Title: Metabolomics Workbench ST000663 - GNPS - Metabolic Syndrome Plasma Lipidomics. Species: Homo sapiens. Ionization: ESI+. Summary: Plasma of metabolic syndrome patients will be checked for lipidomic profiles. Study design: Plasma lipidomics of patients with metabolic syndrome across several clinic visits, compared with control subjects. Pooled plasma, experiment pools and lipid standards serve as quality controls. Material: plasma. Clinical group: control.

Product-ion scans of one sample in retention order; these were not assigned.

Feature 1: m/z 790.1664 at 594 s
m/z  相対強度
184.073  44
254.283  18
467.383  18
467.409  24
490.488  77
490.508  60
492.501  89
493.416  31
521.466  25
521.487  19
549.482  100
577.526  91
772.740  65
772.764  71

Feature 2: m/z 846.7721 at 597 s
m/z  相対強度
545.461  6
546.458  20
547.467  49
548.474  84
549.476  81
573.488  26
574.490  88
575.494  100
600.507  11
601.511  17
602.521  15
603.526  20
759.577  5
829.716  38

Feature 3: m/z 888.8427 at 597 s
m/z  相対強度
88.114  42
575.502  36
577.518  100
589.485  5
601.515  15
603.533  19
615.493  4
871.736  25

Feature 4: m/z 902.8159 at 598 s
m/z  相対強度
102.129  40
590.524  2
885.690  2
899.709  3
902.811  100

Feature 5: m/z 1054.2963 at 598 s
m/z  相対強度
184.074  6
185.075  1
221.086  2
281.053  4
295.102  1
299.060  2
341.018  2
355.069  16
429.091  6
503.101  7
577.110  3
797.679  2
1037.263  5
1054.296  100

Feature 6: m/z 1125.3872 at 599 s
m/z  相対強度
88.113  100
184.069  9
324.327  38
324.343  19
823.659  30
824.699  20
1002.626  44

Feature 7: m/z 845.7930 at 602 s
m/z  相対強度
545.457  28
546.461  49
547.473  60
548.476  98
549.488  59
550.492  100
571.473  25
572.477  54
573.489  41
574.492  82
599.504  32
600.508  78
602.523  29
828.715  77

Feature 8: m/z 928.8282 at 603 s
m/z  相対強度
88.113  2
102.129  32
603.534  5
911.724  4
928.826  100

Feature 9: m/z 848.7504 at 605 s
m/z  相対強度
548.472  4
549.477  5
550.485  8
551.494  11
552.493  7
553.497  4
574.489  4
575.492  10
577.503  6
578.521  3
602.522  4
761.592  7
831.728  10
848.752  100

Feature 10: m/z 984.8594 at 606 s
m/z  相対強度
88.113  19
182.188  6
651.537  5
685.577  13
796.716  4
826.696  15
826.727  5
899.717  15
902.729  100
926.730  16
952.801  10
967.678  5
967.722  9
967.810  8

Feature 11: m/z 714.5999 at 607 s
m/z  相対強度
135.113  5
215.178  6
243.212  5
273.260  6
367.333  15
369.352  100
714.606  33

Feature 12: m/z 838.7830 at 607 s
m/z  相対強度
88.113  36
184.072  3
521.456  3
523.461  2
551.506  14
559.477  4
561.489  3
573.489  2
579.530  16
597.493  2
761.482  2
773.569  2
821.733  5
838.778  100

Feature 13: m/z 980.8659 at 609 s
m/z  相対強度
102.128  36
291.233  4
445.362  2
655.479  3
655.508  2
963.729  37
980.857  100

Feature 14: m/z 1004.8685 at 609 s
m/z  相対強度
88.114  2
102.128  17
200.238  1
228.265  1
487.421  2
575.508  2
598.492  1
601.533  1
820.739  3
821.738  1
825.693  1
944.674  2
987.809  1
1004.854  100

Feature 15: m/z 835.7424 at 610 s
m/z  相対強度
211.205  3
265.254  3
313.274  3
521.453  26
523.467  18
547.470  28
549.482  24
553.483  2
564.496  3
575.499  28
576.515  5
577.514  21
603.531  15
835.738  100

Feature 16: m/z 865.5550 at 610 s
m/z  相対強度
88.113  11
473.514  6
551.493  3
551.521  8
552.514  7
578.536  5
580.534  7
865.554  100

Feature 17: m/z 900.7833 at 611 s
m/z  相対強度
549.488  4
573.489  3
575.505  13
576.502  4
577.520  4
578.510  5
597.482  5
599.503  9
601.513  7
603.529  6
625.516  5
627.517  3
883.750  11
900.780  100

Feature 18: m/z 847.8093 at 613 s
m/z  相対強度
547.472  58
548.475  81
549.487  77
550.489  100
573.487  50
574.490  83
575.503  60
576.505  92
601.518  38
602.522  74
604.537  11
812.717  7
830.730  34
845.026  6

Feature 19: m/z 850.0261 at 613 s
m/z  相対強度
548.474  39
549.479  74
550.487  100
551.493  87
552.497  66
574.488  33
575.495  66
576.501  83
577.509  66
578.512  60
602.520  23
603.525  43
604.528  46
832.733  31

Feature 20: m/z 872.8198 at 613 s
m/z  相対強度
263.238  11
265.253  4
337.275  4
339.290  5
573.486  84
575.501  100
577.516  10
599.501  63
601.516  87
603.532  7
837.731  11
855.741  65
869.966  7

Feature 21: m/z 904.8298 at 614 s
m/z  相対強度
88.113  14
102.129  19
575.507  2
577.516  1
579.546  1
589.515  1
591.535  2
601.511  1
603.536  4
648.621  2
886.856  2
887.696  1
887.828  1
904.825  100

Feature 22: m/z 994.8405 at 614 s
m/z  相対強度
88.114  16
89.116  1
116.145  1
429.373  4
430.380  13
445.367  6
517.489  5
533.482  2
575.516  1
907.737  1
917.663  1
934.696  1
977.679  3
994.844  100

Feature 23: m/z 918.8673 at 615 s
m/z  相対強度
88.113  100
89.116  19
102.129  74
577.512  6
603.525  19
604.539  13
605.545  43
606.545  49
607.548  46
617.529  6
619.521  6
619.545  5
901.757  15
901.785  11

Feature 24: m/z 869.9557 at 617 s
m/z  相対強度
88.116  4
89.113  4
184.069  13
553.516  5
572.571  5
572.605  5
598.597  11
782.573  100
852.815  28
868.370  13

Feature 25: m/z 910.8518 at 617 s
m/z  相対強度
563.500  47
587.499  22
589.516  100
591.532  9
601.516  31
611.500  54
612.603  9
613.516  26
623.501  14
625.516  44
637.519  23
651.533  23
892.837  62
893.757  75

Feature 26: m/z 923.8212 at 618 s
m/z  相対強度
575.503  49
576.505  78
577.518  63
578.521  96
601.517  47
602.522  85
603.534  34
604.536  59
623.502  35
624.505  75
625.518  25
626.521  52
650.521  58
906.760  100

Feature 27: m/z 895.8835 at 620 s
m/z  相対強度
88.113  100
89.117  30
116.142  16
535.474  14
575.505  10
578.522  7
579.510  7
580.543  13
596.574  17
598.593  14
794.621  12
808.578  46
848.648  7
878.784  22

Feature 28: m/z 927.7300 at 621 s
m/z  相対強度
577.511  4
601.509  2
602.523  5
603.521  6
604.525  4
626.519  3
627.525  9
628.532  9
629.541  6
630.538  5
653.538  2
654.541  2
910.782  15
927.741  100

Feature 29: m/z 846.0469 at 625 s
m/z  相対強度
184.074  12
521.445  31
523.470  49
523.495  12
546.557  13
548.576  14
549.490  100
551.490  14
551.526  13
577.527  61
577.544  23
758.569  85
758.600  10
828.676  10

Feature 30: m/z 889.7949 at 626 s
m/z  相対強度
59.063  7
263.235  2
265.251  3
575.501  16
577.516  16
590.514  3
591.527  2
592.529  2
601.514  17
603.530  14
616.538  3
857.742  4
871.847  3
889.789  100

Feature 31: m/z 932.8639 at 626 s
m/z  相対強度
102.129  50
932.858  100

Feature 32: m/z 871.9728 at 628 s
m/z  相対強度
184.074  6
265.272  6
552.492  8
565.501  11
572.580  26
572.601  6
574.490  6
576.529  14
600.605  21
783.570  10
784.584  100
854.706  10

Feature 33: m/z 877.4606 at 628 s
m/z  相対強度
575.501  22
576.506  76
577.510  100
578.521  65
579.524  67
580.528  5
601.518  16
602.521  65
603.525  86
604.531  19
605.540  14
859.763  16

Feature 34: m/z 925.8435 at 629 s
m/z  相対強度
287.237  12
577.517  36
578.521  53
602.521  13
603.534  59
604.537  100
606.554  12
624.504  22
625.517  28
626.521  59
627.532  11
628.537  22
652.535  26
908.775  59

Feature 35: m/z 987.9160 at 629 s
m/z  相対強度
102.129  32
103.132  9
130.160  6
881.736  3
905.756  69
987.905  100

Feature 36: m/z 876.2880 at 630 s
m/z  相対強度
575.502  49
576.505  95
577.516  46
578.520  87
601.517  43
602.521  100
603.531  8
604.534  17
858.759  15

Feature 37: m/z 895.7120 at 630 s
m/z  相対強度
264.270  4
264.286  2
575.500  2
577.516  2
578.523  4
599.508  4
614.621  3
615.629  2
623.505  5
808.576  2
879.732  25
879.761  5
892.960  5
895.703  100

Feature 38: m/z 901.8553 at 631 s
m/z  相対強度
576.505  8
577.517  16
578.520  26
599.501  12
600.505  22
601.516  79
602.519  100
603.532  58
604.534  78
627.532  15
628.536  31
866.764  11
884.774  58
898.900  7

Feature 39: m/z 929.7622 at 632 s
m/z  相対強度
579.524  11
602.515  11
603.527  28
604.535  45
605.537  32
606.542  27
627.533  11
628.535  43
629.538  82
630.541  100
631.556  25
632.558  22
894.863  15
912.796  78

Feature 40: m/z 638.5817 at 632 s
m/z  相対強度
161.133  8
175.147  6
247.247  7
259.248  7
367.345  11
369.352  100
509.184  5
621.306  8
638.580  12

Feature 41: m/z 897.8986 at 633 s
m/z  相対強度
88.113  17
563.503  100
565.498  11
565.520  18
575.492  10
575.511  18
577.520  82
589.519  81
591.543  12
600.594  6
603.534  53
624.502  6
810.588  17
880.756  14

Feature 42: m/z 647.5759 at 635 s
m/z  相対強度
81.083  3
107.094  1
123.115  8
219.213  14
313.287  7
367.338  10
369.353  17
371.301  7
647.573  100

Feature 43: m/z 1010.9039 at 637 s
m/z  相対強度
102.128  21
549.498  3
577.495  4
577.524  6
579.523  2
603.524  2
603.540  2
604.532  3
641.500  2
876.775  2
876.803  20
876.829  10
1007.664  2
1010.904  100

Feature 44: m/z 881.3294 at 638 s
m/z  相対強度
265.253  9
575.490  6
577.516  44
578.523  36
578.889  8
579.093  7
579.524  80
580.526  100
581.528  60
603.533  37
604.539  19
605.539  47
606.541  65
607.549  36

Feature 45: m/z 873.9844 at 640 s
m/z  相対強度
252.271  21
574.511  24
574.592  100
575.492  19
576.500  28
577.507  22
600.510  46
600.608  20
601.513  21
602.526  30
602.605  24
786.599  59
856.762  23
856.843  22

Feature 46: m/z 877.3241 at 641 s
m/z  相対強度
575.502  7
577.517  100
578.523  4
579.532  5
603.533  71

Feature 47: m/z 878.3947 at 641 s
m/z  相対強度
576.507  7
577.519  51
578.522  100
579.528  6
580.538  5
603.534  27
604.538  66

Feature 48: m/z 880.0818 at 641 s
m/z  相対強度
577.513  20
578.521  61
579.526  100
580.528  80
581.543  6
582.543  4
603.532  5
604.536  30
605.540  63
606.544  55
862.785  5

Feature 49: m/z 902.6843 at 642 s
m/z  相対強度
577.518  6
601.518  30
603.532  100
605.548  27
629.548  7
885.788  9

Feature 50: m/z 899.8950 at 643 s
m/z  相対強度
252.272  32
577.514  28
600.489  64
600.546  21
600.604  99
600.628  21
601.530  71
602.526  100
602.621  29
602.641  50
812.620  28
882.766  26
882.872  29
899.884  35

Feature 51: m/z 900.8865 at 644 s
m/z  相対強度
263.234  4
575.497  11
577.519  29
579.530  5
599.494  5
601.514  100
601.615  7
603.535  63
605.560  6
627.523  5
627.548  5
883.760  16
883.784  13

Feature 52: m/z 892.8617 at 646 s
m/z  相対強度
577.518  10
578.520  11
579.524  11
590.522  9
591.531  35
592.536  89
593.540  100
603.533  12
604.536  43
605.539  51
607.557  7
618.552  11
619.558  21
875.799  7

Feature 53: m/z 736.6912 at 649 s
m/z  相対強度
88.077  11
88.114  100
178.999  13
369.347  19
369.363  17
431.273  14
431.304  11
701.580  24
719.583  22
736.683  58

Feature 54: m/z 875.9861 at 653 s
m/z  相対強度
135.116  4
265.253  4
575.501  46
576.507  100
577.520  36
578.519  70
601.514  31
602.522  90
602.571  7
602.621  6
603.525  12
604.542  12
788.601  23
858.765  17

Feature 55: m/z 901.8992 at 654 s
m/z  相対強度
578.525  15
601.511  43
602.523  100
602.621  57
603.535  23
604.539  45
627.539  10
628.541  7
841.703  7
883.754  6
883.784  10
884.766  21
884.867  8
884.889  9

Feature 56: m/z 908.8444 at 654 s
m/z  相対強度
59.064  2
577.518  3
578.521  7
579.527  6
603.532  5
604.540  2
605.544  11
606.544  10
607.555  15
608.561  16
609.567  11
634.582  5
635.586  5
908.847  100

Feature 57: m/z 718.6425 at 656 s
m/z  相対強度
369.351  100
397.383  14
718.646  34

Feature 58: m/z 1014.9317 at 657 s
m/z  相対強度
88.111  1
102.127  20
102.136  3
865.565  12
1014.929  100

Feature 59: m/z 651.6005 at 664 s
m/z  相対強度
81.072  4
135.117  3
179.186  4
207.223  3
229.188  3
233.223  5
243.210  5
259.245  4
287.277  3
349.305  4
363.326  33
369.354  46
375.322  13
651.605  100

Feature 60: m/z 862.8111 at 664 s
m/z  相対強度
445.309  5
561.530  6
563.498  10
563.538  90
565.555  48
575.502  15
577.515  29
583.386  5
589.554  100
591.574  21
603.526  11
761.574  10
845.796  15
862.815  82

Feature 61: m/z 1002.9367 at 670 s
m/z  相対強度
88.114  14
577.536  1
943.769  3
961.817  7
967.670  1
990.843  7
999.665  3
1002.938  100

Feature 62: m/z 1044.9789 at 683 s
m/z  相対強度
88.111  2
102.131  12
865.593  4
1027.868  7
1044.981  100

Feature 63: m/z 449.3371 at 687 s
m/z  相対強度
59.062  76
88.107  3
387.137  3
449.342  100

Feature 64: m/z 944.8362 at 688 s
m/z  相対強度
369.353  34
559.470  10
623.575  67
623.613  10
645.551  19
645.614  100
647.573  87
649.571  8
649.596  19
671.598  8
671.637  12
673.666  9
927.799  10
927.867  16

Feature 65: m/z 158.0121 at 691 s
m/z  相対強度
54.991  7
98.975  100

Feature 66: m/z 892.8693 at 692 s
m/z  相対強度
565.556  5
577.530  14
591.567  30
593.587  100
605.545  10
619.600  76
621.606  6
647.637  14
827.653  10
845.654  5
857.704  17
875.835  12
875.864  7
892.861  96

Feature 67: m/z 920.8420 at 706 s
m/z  相対強度
369.351  32
535.466  8
551.502  4
577.517  4
619.599  8
621.618  16
623.574  73
633.574  3
647.570  7
647.632  54
860.600  3
903.808  6
903.867  7
920.845  100

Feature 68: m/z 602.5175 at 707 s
m/z  相対強度
88.112  63
413.289  7
427.303  13
427.323  4
441.303  5
441.316  23
483.367  17
525.190  5
525.215  12
542.082  20
542.215  10
567.402  5
585.146  8
602.517  100

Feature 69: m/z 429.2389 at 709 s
m/z  相対強度
102.128  10
102.134  5
165.090  35
369.108  14
429.233  100

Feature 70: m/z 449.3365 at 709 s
m/z  相対強度
59.063  100
59.086  4

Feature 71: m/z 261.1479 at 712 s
m/z  相対強度
56.968  10
98.977  100
99.981  16
99.995  17
140.000  14
140.959  29
141.004  30
159.003  11
159.032  11
159.040  10
159.977  17
160.005  20
219.095  24
242.977  8

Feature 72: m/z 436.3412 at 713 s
m/z  相対強度
88.116  8
102.125  18
149.024  73
167.027  29
271.949  41
271.967  22
308.006  32
332.051  8
391.282  100
393.998  9
401.220  36
419.240  37
419.319  44
436.347  99

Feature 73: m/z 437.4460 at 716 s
m/z  相対強度
88.113  42
149.023  22
150.024  7
256.965  100
274.976  37
316.919  6
317.010  12
377.193  14
377.244  15
392.289  10
402.250  8
402.263  8
420.315  7
437.441  47

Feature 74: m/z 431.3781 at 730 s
m/z  相対強度
88.113  7
89.117  2
163.111  1
165.091  8
166.095  7
167.067  1
167.097  3
175.112  1
178.092  1
205.126  1
220.138  1
403.347  1
414.302  1
431.379  100

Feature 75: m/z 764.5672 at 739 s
m/z  相対強度
102.128  10
579.532  42
764.568  100

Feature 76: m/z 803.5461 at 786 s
m/z  相対強度
413.266  100
743.458  10
803.539  37

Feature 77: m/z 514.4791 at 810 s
m/z  相対強度
88.113  100
479.266  6
514.482  62

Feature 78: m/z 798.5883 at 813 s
m/z  相対強度
149.023  20
167.035  7
279.160  9
391.285  100
798.588  15

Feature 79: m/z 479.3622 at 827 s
m/z  相対強度
88.113  100
89.116  21

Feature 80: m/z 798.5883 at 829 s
m/z  相対強度
149.023  21
167.034  7
261.148  5
279.159  9
391.283  100
798.583  14

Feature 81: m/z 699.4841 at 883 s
m/z  相対強度
309.133  2
579.532  28
601.515  31
639.026  2
699.493  100

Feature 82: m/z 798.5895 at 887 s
m/z  相対強度
149.024  22
167.034  6
261.149  5
279.160  8
391.285  100
798.591  13

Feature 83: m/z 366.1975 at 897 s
m/z  相対強度
88.114  43
201.046  13
279.093  100
366.198  15

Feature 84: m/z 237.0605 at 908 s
m/z  相対強度
88.938  4
98.976  100
116.968  71
134.980  7
158.996  48
159.033  28
177.008  14
177.045  7
195.035  64
219.052  12

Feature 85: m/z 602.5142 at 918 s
m/z  相対強度
88.113  100
441.322  10
455.350  7
555.262  11
602.517  81

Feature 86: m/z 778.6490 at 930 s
m/z  相対強度
209.011  5
221.048  12
237.044  10
473.327  17
479.306  6
491.339  21
725.611  6
731.577  6
743.620  100
761.629  31
778.657  70

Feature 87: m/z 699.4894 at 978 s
m/z  相対強度
120.968  2
309.126  2
579.530  26
601.513  28
699.489  100

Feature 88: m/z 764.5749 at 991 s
m/z  相対強度
102.128  12
579.533  32
764.572  100

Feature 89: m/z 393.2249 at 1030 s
m/z  相対強度
57.072  4
71.088  5
149.023  100
150.027  87
151.029  54
167.035  10
168.036  9
169.039  10
272.938  7
280.161  5
281.165  7

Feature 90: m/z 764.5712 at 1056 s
m/z  相対強度
102.129  12
579.533  30
764.569  100

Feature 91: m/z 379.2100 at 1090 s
m/z  相対強度
149.019  9
172.945  11
196.945  9
214.953  100
232.962  16
256.961  30
256.996  7
258.940  13
258.969  13
274.981  7
276.978  8
294.944  7
318.995  9
337.012  15
